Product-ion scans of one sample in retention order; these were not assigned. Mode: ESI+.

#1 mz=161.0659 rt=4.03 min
mz_array = np.array([60.091,66.173,87.836,93.027,94.262,103.762])
intensity_array = np.array([82.6,77.0,83.3,81.2,100.0,92.1])

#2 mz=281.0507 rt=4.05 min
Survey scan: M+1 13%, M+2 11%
mz_array = np.array([53.472,64.010,65.669,75.021,80.498,88.748,119.912,158.306])
intensity_array = np.array([83.3,89.8,78.9,82.0,97.4,100.0,98.4,99.7])

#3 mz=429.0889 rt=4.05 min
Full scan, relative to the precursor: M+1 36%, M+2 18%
mz_array = np.array([51.928,91.058,91.918,113.057,201.990])
intensity_array = np.array([43.3,100.0,51.9,58.4,65.1])

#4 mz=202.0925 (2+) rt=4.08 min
mz_array = np.array([61.622,63.145,68.320,119.019,132.954,137.310,142.035,144.455,160.045,178.056])
intensity_array = np.array([6.5,5.7,6.6,15.7,6.8,6.5,14.2,7.5,100.0,67.8])

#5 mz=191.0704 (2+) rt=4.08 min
mz_array = np.array([83.304,88.408,107.050,108.000,121.433,135.080,149.023,167.055,167.852,189.162,197.133])
intensity_array = np.array([2.5,2.5,4.5,2.7,2.5,33.9,100.0,14.2,2.5,2.5,2.5])

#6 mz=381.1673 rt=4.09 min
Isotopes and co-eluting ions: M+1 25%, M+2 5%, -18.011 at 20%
mz_array = np.array([51.242,55.324,58.211,71.945,87.392,113.435,125.149,314.527,381.164])
intensity_array = np.array([86.7,60.8,66.7,76.7,72.2,77.4,100.0,94.9,90.1])

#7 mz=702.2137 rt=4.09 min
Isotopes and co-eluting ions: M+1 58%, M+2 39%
mz_array = np.array([50.905,110.912,173.018,203.769,380.151,381.957,402.135,668.892])
intensity_array = np.array([64.5,82.6,73.2,84.1,77.2,76.3,80.2,100.0])

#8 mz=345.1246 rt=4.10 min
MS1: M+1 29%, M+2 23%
mz_array = np.array([52.966,125.873,261.031,284.292])
intensity_array = np.array([21.7,30.1,100.0,50.1])

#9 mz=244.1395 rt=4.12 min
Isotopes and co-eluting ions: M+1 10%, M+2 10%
mz_array = np.array([75.086,119.019,137.030,142.035,160.046,161.066,179.076])
intensity_array = np.array([9.5,100.0,66.5,85.0,42.3,64.4,73.2])

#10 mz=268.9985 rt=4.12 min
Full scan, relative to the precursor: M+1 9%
mz_array = np.array([104.993,126.053,135.929,238.033])
intensity_array = np.array([100.0,10.9,10.4,12.4])

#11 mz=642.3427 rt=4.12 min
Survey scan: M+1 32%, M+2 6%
mz_array = np.array([56.966,243.103,260.808,585.755])
intensity_array = np.array([68.8,88.9,80.8,100.0])

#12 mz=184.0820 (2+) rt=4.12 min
mz_array = np.array([60.914,64.865,71.315,78.571,90.654,101.009,101.794,119.019,128.301,137.030,142.035,160.045,161.040,161.066])
intensity_array = np.array([4.8,5.3,4.7,5.3,5.5,7.5,5.8,100.0,5.2,66.7,33.8,19.6,8.3,9.4])

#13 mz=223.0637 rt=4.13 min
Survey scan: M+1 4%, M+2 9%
mz_array = np.array([108.896,115.140,124.146,223.064])
intensity_array = np.array([25.1,25.2,25.7,100.0])

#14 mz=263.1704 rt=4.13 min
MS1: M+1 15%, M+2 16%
mz_array = np.array([101.009,119.019,137.030,137.925,161.042,161.066,179.052,179.061,179.075,191.120])
intensity_array = np.array([8.9,89.5,64.2,7.3,34.4,100.0,22.5,9.2,64.8,7.9])

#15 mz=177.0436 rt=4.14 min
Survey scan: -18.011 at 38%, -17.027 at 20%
mz_array = np.array([76.016,85.926,134.096])
intensity_array = np.array([93.9,94.2,100.0])

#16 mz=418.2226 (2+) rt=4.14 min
mz_array = np.array([55.668,77.363,78.433,101.190,117.055,118.783,135.080,166.091,173.097,191.107,209.117,220.829,304.935])
intensity_array = np.array([8.1,10.1,8.8,9.3,18.4,10.4,41.2,10.3,13.5,100.0,59.7,10.9,10.5])

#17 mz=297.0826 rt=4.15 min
mz_array = np.array([91.058,225.044,256.264,267.000,281.052,283.030])
intensity_array = np.array([19.3,15.6,69.9,19.8,21.6,100.0])

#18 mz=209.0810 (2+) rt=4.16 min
mz_array = np.array([107.050,135.081,149.023,167.056])
intensity_array = np.array([7.2,100.0,21.7,6.8])

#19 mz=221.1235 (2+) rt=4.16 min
mz_array = np.array([63.830,84.314,87.695,113.512,131.418,189.438,191.628,225.067])
intensity_array = np.array([65.9,94.2,76.0,82.0,98.8,83.7,81.0,100.0])

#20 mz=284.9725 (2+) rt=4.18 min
mz_array = np.array([57.443,62.143,65.358,132.615,143.398,168.458,168.948,174.593,209.277,225.043,227.041,261.031,265.059,269.930])
intensity_array = np.array([44.2,40.7,49.9,44.9,50.4,44.1,50.7,44.2,46.3,100.0,77.0,71.4,46.0,46.7])

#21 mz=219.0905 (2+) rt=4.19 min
mz_array = np.array([55.247,56.689,69.196,98.976,100.678,104.541,114.983,115.338,116.986,134.996,153.007,153.967,176.983,215.710])
intensity_array = np.array([6.8,7.0,7.8,71.3,8.8,8.7,10.8,7.4,85.2,100.0,29.1,23.5,21.3,9.0])

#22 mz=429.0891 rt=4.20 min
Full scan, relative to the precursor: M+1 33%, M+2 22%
mz_array = np.array([52.003,79.936,91.058,285.160])
intensity_array = np.array([49.6,68.7,100.0,65.3])

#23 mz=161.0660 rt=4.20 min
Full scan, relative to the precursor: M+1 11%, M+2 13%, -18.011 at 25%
mz_array = np.array([87.050,103.144,121.467,144.990])
intensity_array = np.array([95.0,100.0,85.8,94.9])

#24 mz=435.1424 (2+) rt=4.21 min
mz_array = np.array([62.082,65.727,67.768,71.851,74.157,77.240,105.105,115.217,145.722,202.571,361.151,399.166])
intensity_array = np.array([37.8,45.0,40.7,39.9,37.3,40.6,40.3,43.1,53.6,47.6,74.9,100.0])

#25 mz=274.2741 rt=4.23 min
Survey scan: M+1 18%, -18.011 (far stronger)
mz_array = np.array([112.981,116.994,240.738,274.273])
intensity_array = np.array([41.9,45.6,48.9,100.0])

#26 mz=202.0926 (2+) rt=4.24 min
mz_array = np.array([52.654,56.029,61.531,99.815,118.036,119.019,136.045,137.030,142.035,160.045,178.056,218.546])
intensity_array = np.array([3.1,3.1,3.4,4.0,4.6,8.4,6.5,4.9,21.6,100.0,73.2,3.8])

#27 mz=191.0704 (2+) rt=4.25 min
mz_array = np.array([51.247,57.035,61.815,74.274,75.497,81.069,91.789,107.050,114.538,115.144,135.081,149.023,167.055])
intensity_array = np.array([2.0,2.4,2.3,2.9,2.3,2.6,2.4,7.1,2.8,2.8,29.9,100.0,13.1])

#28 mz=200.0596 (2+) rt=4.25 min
mz_array = np.array([51.275,52.793,53.866,98.976,116.108,116.986,130.427,134.997,153.007,153.968,176.983])
intensity_array = np.array([11.5,10.0,8.9,71.1,19.1,95.8,10.3,100.0,29.0,13.0,47.4])

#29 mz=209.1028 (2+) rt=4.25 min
mz_array = np.array([107.050,135.081,149.023,167.056])
intensity_array = np.array([7.6,100.0,21.3,9.0])

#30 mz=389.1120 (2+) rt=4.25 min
mz_array = np.array([51.115,64.941,69.246,77.349,80.911,95.684,103.574,135.308,149.248,185.076,185.094,250.352,291.799,370.781])
intensity_array = np.array([77.8,73.5,76.7,89.1,84.7,82.2,78.7,81.8,83.9,99.9,100.0,96.6,89.9,98.4])

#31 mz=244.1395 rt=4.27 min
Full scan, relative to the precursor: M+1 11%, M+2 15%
mz_array = np.array([73.026,82.998,94.925,101.009,115.938,119.019,127.153,137.030,142.035,160.046,161.042,161.066,179.076])
intensity_array = np.array([5.3,5.3,4.8,11.9,5.4,100.0,5.7,62.1,62.5,37.0,9.9,82.9,78.6])

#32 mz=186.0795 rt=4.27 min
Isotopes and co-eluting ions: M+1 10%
mz_array = np.array([56.969,113.878,121.017,139.027,144.032,162.043])
intensity_array = np.array([14.5,19.7,100.0,58.7,41.0,28.0])

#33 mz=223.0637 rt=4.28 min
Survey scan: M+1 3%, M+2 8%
mz_array = np.array([78.904,78.925,81.882,82.109,95.051,95.980,183.050,192.963,219.138,223.063])
intensity_array = np.array([24.3,30.4,26.9,23.8,22.4,28.5,28.6,28.9,25.5,100.0])

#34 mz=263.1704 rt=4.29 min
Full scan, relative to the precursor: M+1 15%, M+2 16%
mz_array = np.array([101.009,119.019,137.029,145.001,161.040,161.066,179.051,179.076,203.112,233.215])
intensity_array = np.array([12.1,99.8,64.6,4.7,30.6,100.0,21.0,81.7,7.3,4.3])

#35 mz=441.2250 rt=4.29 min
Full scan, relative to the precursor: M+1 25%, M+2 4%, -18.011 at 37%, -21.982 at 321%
mz_array = np.array([51.473,55.193,56.699,68.202,73.701,74.856,92.529,111.012,113.740,441.221])
intensity_array = np.array([60.6,57.3,69.7,61.1,79.2,62.0,70.5,65.4,72.9,100.0])

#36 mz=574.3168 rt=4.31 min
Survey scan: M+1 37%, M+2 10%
mz_array = np.array([58.294,63.132,70.666,90.476,100.125,114.445,159.674,186.161,299.479])
intensity_array = np.array([69.7,72.5,76.4,90.8,97.5,79.5,82.2,100.0,83.5])

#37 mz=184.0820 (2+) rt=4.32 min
mz_array = np.array([65.465,88.363,98.448,101.009,114.297,119.019,130.578,137.030,142.035,160.046,161.041,161.066,179.077])
intensity_array = np.array([2.9,3.4,3.1,7.9,3.4,100.0,2.8,57.6,41.1,18.6,7.7,7.1,8.1])

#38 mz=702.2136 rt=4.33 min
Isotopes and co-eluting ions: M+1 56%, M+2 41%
mz_array = np.array([59.921,67.931,72.987,157.921,173.834,411.273])
intensity_array = np.array([75.9,74.4,70.5,86.3,88.3,100.0])

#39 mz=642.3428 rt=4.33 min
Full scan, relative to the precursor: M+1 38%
mz_array = np.array([53.060,60.972,85.020,175.022,191.107,211.872,247.887,549.373])
intensity_array = np.array([70.6,65.3,72.4,76.4,100.0,98.2,86.6,90.0])

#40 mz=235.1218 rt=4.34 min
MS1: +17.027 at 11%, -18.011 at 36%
mz_array = np.array([118.123,143.022,196.068])
intensity_array = np.array([100.0,93.3,92.9])

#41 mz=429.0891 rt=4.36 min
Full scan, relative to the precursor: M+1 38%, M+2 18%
mz_array = np.array([52.068,57.032,91.058,174.095,199.880,228.109,357.014,359.028])
intensity_array = np.array([46.5,45.7,60.9,48.8,57.0,59.8,58.3,100.0])

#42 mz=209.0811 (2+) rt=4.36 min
mz_array = np.array([107.050,135.080,149.023,167.055])
intensity_array = np.array([8.1,100.0,23.8,9.9])

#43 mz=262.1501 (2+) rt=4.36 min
mz_array = np.array([68.404,70.921,80.826,85.608,136.046,142.035,148.893,160.046,166.924,178.056,199.341])
intensity_array = np.array([3.5,4.0,3.2,3.2,5.8,10.5,4.0,100.0,3.7,54.7,4.3])

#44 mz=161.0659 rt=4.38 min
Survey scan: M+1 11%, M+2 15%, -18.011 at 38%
mz_array = np.array([59.750,95.800])
intensity_array = np.array([87.2,100.0])

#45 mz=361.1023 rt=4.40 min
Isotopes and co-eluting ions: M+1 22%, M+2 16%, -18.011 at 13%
mz_array = np.array([62.840,67.007,70.107,72.529,78.544,84.737,87.305,119.764,136.587,142.401,166.687,235.420,277.007])
intensity_array = np.array([42.5,40.1,43.9,42.7,51.4,46.4,54.3,49.5,52.2,59.5,54.8,51.4,100.0])

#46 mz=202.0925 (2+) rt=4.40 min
mz_array = np.array([114.176,119.019,136.046,137.029,142.034,142.200,160.045,178.056,186.459])
intensity_array = np.array([3.9,12.8,6.6,5.3,28.0,4.4,100.0,63.0,4.8])

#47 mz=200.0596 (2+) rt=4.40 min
mz_array = np.array([86.877,98.976,114.983,116.107,116.986,132.993,134.997,142.077,153.007,158.013,158.118,158.972,176.983,212.853])
intensity_array = np.array([8.2,69.7,13.3,10.6,100.0,16.3,98.9,8.3,32.0,13.8,11.0,12.3,32.9,9.6])

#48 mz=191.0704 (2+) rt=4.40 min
mz_array = np.array([92.273,107.050,119.354,121.028,135.081,145.065,149.023,149.919,167.055])
intensity_array = np.array([2.1,4.9,2.1,3.8,29.3,2.4,100.0,2.7,12.1])

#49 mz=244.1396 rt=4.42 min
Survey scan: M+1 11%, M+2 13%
mz_array = np.array([57.948,90.021,101.009,105.060,119.019,137.029,142.035,143.056,160.046,161.040,161.066,179.076,184.082,203.114])
intensity_array = np.array([4.0,4.3,10.3,4.0,100.0,63.6,62.3,4.3,30.0,5.8,76.5,78.6,8.0,4.7])

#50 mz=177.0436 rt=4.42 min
mz_array = np.array([56.807,62.411,65.127,102.943])
intensity_array = np.array([66.3,100.0,71.4,71.7])

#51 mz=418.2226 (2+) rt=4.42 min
mz_array = np.array([54.917,55.954,71.226,85.025,100.530,117.055,118.433,121.760,135.080,152.211,161.095,191.107,209.117])
intensity_array = np.array([9.2,7.2,7.7,7.5,10.4,28.7,8.6,8.2,56.9,11.1,10.4,100.0,61.3])

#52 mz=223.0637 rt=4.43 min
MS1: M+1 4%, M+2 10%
mz_array = np.array([52.618,59.717,92.161,98.627,223.063])
intensity_array = np.array([18.5,19.1,25.7,19.0,100.0])

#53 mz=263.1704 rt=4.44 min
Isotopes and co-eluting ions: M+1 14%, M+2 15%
mz_array = np.array([96.132,101.009,101.951,119.019,119.960,137.030,155.982,160.046,161.040,161.066,179.052,179.076,185.926,203.113])
intensity_array = np.array([3.0,8.4,3.5,85.8,4.3,62.2,3.0,4.5,23.8,100.0,13.5,78.3,3.3,7.2])

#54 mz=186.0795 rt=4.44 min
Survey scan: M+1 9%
mz_array = np.array([51.029,101.909,121.017,139.027,144.032])
intensity_array = np.array([22.7,21.6,100.0,75.9,61.1])

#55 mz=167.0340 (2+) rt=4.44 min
mz_array = np.array([71.453,96.873,117.780,121.028,134.097,149.023])
intensity_array = np.array([3.0,3.3,3.7,4.4,3.7,100.0])

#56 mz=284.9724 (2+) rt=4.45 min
mz_array = np.array([76.053,79.739,80.431,84.930,88.786,143.658,150.263,164.750,225.043,225.063,227.041,243.020,261.031])
intensity_array = np.array([36.4,33.4,30.8,30.7,29.8,41.6,35.4,37.7,100.0,42.9,50.0,40.2,82.7])

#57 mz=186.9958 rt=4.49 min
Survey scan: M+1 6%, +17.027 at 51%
mz_array = np.array([52.079,63.007,92.885,104.993,140.004,163.978])
intensity_array = np.array([18.7,23.6,27.0,100.0,39.5,32.2])

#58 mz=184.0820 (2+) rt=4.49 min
mz_array = np.array([52.553,64.088,83.745,90.245,101.009,119.019,124.111,137.030,142.035,160.045,161.041,161.067,179.051,179.077])
intensity_array = np.array([3.1,2.9,3.0,2.9,6.6,100.0,4.0,64.3,41.1,20.6,5.3,6.2,4.5,9.3])

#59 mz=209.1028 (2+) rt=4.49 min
mz_array = np.array([107.050,135.080,149.023,167.056])
intensity_array = np.array([7.7,100.0,24.3,11.9])

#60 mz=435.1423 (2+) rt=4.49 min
mz_array = np.array([74.787,88.048,117.189,151.942,161.438,174.804,265.773,289.531,361.148,399.165,409.471])
intensity_array = np.array([62.5,72.1,66.1,68.9,70.3,84.3,69.2,72.6,78.3,100.0,80.3])

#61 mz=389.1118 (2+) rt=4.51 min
mz_array = np.array([51.357,52.536,64.602,64.923,73.485,99.370,153.758,297.794,374.726])
intensity_array = np.array([71.0,72.0,81.0,74.8,82.2,87.6,90.9,95.9,100.0])

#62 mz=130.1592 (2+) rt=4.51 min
mz_array = np.array([50.548,57.071,68.359,69.805,72.816,74.033,74.097,88.113,130.159])
intensity_array = np.array([1.0,1.8,1.1,0.9,1.1,1.0,4.2,42.2,100.0])

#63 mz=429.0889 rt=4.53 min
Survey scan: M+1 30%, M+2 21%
mz_array = np.array([65.889,91.058,163.864,167.054,359.030])
intensity_array = np.array([47.2,100.0,57.5,71.2,54.6])

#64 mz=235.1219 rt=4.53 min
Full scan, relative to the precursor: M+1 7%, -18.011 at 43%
mz_array = np.array([75.538,85.910,92.111,128.164])
intensity_array = np.array([80.2,87.5,100.0,96.7])

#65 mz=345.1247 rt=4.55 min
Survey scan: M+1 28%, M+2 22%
mz_array = np.array([141.648,155.618,163.260,170.690,261.030])
intensity_array = np.array([11.0,9.6,8.8,10.0,100.0])

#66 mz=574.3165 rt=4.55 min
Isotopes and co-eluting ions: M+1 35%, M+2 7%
mz_array = np.array([58.914,69.097,187.775,282.887,293.291,429.042,489.332])
intensity_array = np.array([75.4,76.1,93.3,92.1,88.9,93.1,100.0])

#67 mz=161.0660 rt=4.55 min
mz_array = np.array([101.096,118.045,129.951,149.966])
intensity_array = np.array([82.6,82.3,93.9,100.0])

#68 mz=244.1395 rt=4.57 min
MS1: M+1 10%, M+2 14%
mz_array = np.array([101.009,119.019,137.029,142.035,160.045,161.043,161.066,179.053,179.076])
intensity_array = np.array([7.1,100.0,66.8,51.4,23.7,6.4,73.6,7.5,59.0])

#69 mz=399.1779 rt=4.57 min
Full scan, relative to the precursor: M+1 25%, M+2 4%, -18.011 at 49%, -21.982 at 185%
mz_array = np.array([74.968,150.147,375.188,399.175])
intensity_array = np.array([40.0,58.9,50.5,100.0])

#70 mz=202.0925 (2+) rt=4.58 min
mz_array = np.array([50.118,54.258,58.068,58.428,71.578,113.355,119.019,129.680,136.046,137.029,142.035,160.045,168.421,178.056])
intensity_array = np.array([3.7,3.7,3.8,4.2,4.6,4.3,6.9,4.6,5.4,5.6,22.0,100.0,4.8,68.1])

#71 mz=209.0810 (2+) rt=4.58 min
mz_array = np.array([107.049,135.080,149.023,167.056])
intensity_array = np.array([7.9,100.0,23.4,11.2])

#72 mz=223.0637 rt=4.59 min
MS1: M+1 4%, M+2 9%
mz_array = np.array([51.914,56.930,167.982,183.049,223.064])
intensity_array = np.array([17.5,20.7,26.5,24.5,100.0])

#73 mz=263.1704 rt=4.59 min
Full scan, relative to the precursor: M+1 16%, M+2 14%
mz_array = np.array([52.941,95.043,101.009,119.019,137.030,143.057,160.045,161.039,161.066,178.056,179.051,179.076])
intensity_array = np.array([2.4,3.1,10.0,100.0,61.6,4.6,4.3,23.5,90.8,5.0,17.6,73.5])

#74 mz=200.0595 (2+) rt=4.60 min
mz_array = np.array([98.976,114.983,116.986,118.947,132.993,134.997,135.033,148.398,153.007,153.043,153.967,158.012,176.024,176.983])
intensity_array = np.array([51.3,7.9,69.5,7.6,14.7,100.0,7.1,6.5,25.7,8.3,14.1,10.1,9.8,36.1])

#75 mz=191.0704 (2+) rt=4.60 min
mz_array = np.array([68.530,70.151,94.788,101.740,107.050,118.246,135.080,149.023,153.876,156.304,167.056,169.035,192.656])
intensity_array = np.array([2.4,2.4,2.2,2.3,4.4,2.1,32.8,100.0,2.4,2.5,12.4,3.9,2.3])

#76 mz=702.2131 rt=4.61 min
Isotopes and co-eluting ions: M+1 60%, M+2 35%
mz_array = np.array([99.963,155.094,233.861,246.094,268.338,542.599])
intensity_array = np.array([79.4,93.4,93.5,100.0,83.3,86.5])

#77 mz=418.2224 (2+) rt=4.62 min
mz_array = np.array([52.942,54.770,61.291,69.033,75.107,75.713,76.585,117.055,117.326,123.553,135.080,141.895,191.106,209.117])
intensity_array = np.array([8.4,8.6,8.2,9.1,9.8,9.6,8.7,35.1,9.8,8.9,57.6,13.3,100.0,70.1])

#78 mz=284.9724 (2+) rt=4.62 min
mz_array = np.array([58.058,63.253,64.776,74.362,85.398,114.419,137.571,166.008,169.172,169.877,189.700,225.042,225.062,261.031])
intensity_array = np.array([51.7,49.5,50.6,50.4,64.2,50.4,54.1,91.4,63.6,56.7,63.4,93.2,79.8,100.0])

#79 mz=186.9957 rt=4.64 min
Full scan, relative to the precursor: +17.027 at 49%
mz_array = np.array([51.973,104.993,145.097,163.977])
intensity_array = np.array([16.7,100.0,22.1,32.1])

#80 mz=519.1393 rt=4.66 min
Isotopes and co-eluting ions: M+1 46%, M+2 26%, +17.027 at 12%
mz_array = np.array([57.511,62.641,64.481,64.738,80.134,129.573,181.776,184.203,305.217])
intensity_array = np.array([77.0,81.3,73.0,82.7,82.6,87.5,86.2,98.7,100.0])

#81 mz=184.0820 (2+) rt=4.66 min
mz_array = np.array([58.270,101.009,109.603,119.019,125.352,137.029,142.035,160.045,161.040,161.066,179.077,190.155,202.734])
intensity_array = np.array([3.1,7.3,3.5,100.0,3.7,60.0,40.6,20.7,6.5,12.7,12.5,3.9,3.9])

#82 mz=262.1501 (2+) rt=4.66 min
mz_array = np.array([60.366,65.142,66.611,75.416,82.955,90.338,118.903,137.113,142.036,157.154,160.045,178.056,225.020])
intensity_array = np.array([4.9,4.5,4.7,5.4,5.0,4.3,4.6,5.8,11.3,5.2,100.0,74.7,5.1])

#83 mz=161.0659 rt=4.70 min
mz_array = np.array([61.075,78.084,99.972])
intensity_array = np.array([88.1,82.7,100.0])

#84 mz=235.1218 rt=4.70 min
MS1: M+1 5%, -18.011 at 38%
mz_array = np.array([56.069,73.900,97.871,118.123,214.257,219.176])
intensity_array = np.array([75.6,81.1,90.4,100.0,80.6,76.4])

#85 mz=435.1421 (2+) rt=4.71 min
mz_array = np.array([62.007,82.896,104.477,135.270,135.376,170.433,184.900,203.477,286.917,293.317,348.332,361.148,399.165])
intensity_array = np.array([37.7,40.8,52.0,42.0,39.0,42.9,39.3,49.0,48.0,49.7,44.2,64.8,100.0])

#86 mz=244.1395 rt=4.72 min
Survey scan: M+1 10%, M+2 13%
mz_array = np.array([72.044,101.009,119.019,137.029,142.035,160.045,161.045,161.066,179.076,218.776,221.945])
intensity_array = np.array([3.6,8.0,100.0,51.5,54.7,24.1,5.3,68.7,60.7,5.2,4.1])

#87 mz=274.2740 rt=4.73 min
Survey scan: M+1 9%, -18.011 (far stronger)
mz_array = np.array([52.958,94.947,179.843,250.274,274.273])
intensity_array = np.array([21.0,25.7,22.9,24.7,100.0])

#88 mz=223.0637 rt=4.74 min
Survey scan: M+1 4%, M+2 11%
mz_array = np.array([58.881,68.429,88.603,143.383,184.956,223.064])
intensity_array = np.array([17.1,20.0,18.0,20.5,24.0,100.0])

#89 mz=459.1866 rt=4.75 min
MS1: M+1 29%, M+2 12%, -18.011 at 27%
mz_array = np.array([136.831,237.052,361.152,399.165])
intensity_array = np.array([76.7,79.3,91.7,100.0])

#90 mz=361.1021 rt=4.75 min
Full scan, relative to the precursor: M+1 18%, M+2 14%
mz_array = np.array([113.082,169.860,219.038,258.998,277.008,295.980])
intensity_array = np.array([15.8,22.9,17.4,30.7,100.0,38.5])

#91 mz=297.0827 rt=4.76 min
mz_array = np.array([58.986,76.069,91.058,112.977,163.152,266.998,281.052,283.030])
intensity_array = np.array([13.7,16.9,26.7,16.8,16.8,33.6,23.5,100.0])

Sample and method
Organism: Homo sapiens
MS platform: Thermo Scientific Q Exactive Orbitrap
Study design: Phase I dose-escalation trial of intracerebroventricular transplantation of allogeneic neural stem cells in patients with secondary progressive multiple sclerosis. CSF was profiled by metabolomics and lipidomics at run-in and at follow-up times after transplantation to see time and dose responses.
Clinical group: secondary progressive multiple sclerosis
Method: lipidomics positive mode
Material: cerebrospinal fluid
Treatment: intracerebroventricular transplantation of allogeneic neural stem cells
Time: run-in start (before transplantation)
Data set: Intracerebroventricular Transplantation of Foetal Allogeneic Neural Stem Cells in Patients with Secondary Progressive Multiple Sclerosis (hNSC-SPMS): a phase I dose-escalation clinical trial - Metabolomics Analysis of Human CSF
